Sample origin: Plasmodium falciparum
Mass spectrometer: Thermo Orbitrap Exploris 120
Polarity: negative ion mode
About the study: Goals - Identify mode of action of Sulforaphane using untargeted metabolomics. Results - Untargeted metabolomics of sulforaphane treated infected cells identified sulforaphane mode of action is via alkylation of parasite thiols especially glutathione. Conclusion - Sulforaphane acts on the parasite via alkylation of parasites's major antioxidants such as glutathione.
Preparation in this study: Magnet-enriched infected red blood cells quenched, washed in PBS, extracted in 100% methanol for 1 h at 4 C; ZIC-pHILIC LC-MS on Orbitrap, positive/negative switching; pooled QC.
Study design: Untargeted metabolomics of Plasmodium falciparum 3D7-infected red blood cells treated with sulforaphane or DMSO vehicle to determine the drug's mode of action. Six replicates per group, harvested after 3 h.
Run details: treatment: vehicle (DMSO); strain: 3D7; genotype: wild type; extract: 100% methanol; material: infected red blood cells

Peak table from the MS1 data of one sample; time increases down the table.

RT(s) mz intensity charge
206 167.108 6.4e4 -
207 464.302 8.0e5 1
207 413.240 3.6e5 -
207 408.225 2.9e5 -
207 254.103 2.4e5 -
207 394.210 2.4e5 -
207 648.337 1.9e5 1
207 157.087 1.9e5 -
207 134.061 1.7e5 -
207 175.097 1.5e5 -
207 331.187 1.5e5 -
207 330.203 1.4e5 -
207 183.103 1.4e5 -
207 159.066 1.3e5 -
207 269.103 1.2e5 -
207 606.326 1.2e5 -
207 205.108 1.1e5 -
207 181.063 1.1e5 -
207 99.009 9.9e4 -
207 689.461 8.4e4 -
207 145.087 8.2e4 -
207 225.077 8.1e4 -
207 686.352 7.4e4 -
208 431.251 8.1e5 1
208 391.208 6.6e5 1
208 468.246 6.4e5 -
208 454.231 6.2e5 -
208 238.072 5.5e5 -
208 316.657 4.5e5 2
208 357.061 4.5e5 -
208 229.156 4.4e5 -
208 370.235 4.4e5 -
208 525.235 4.2e5 1
208 241.145 3.0e5 -
208 189.113 2.8e5 -
208 227.092 2.5e5 -
208 625.320 2.3e5 -
208 243.124 2.2e5 -
208 272.162 2.2e5 -
208 259.119 2.2e5 -
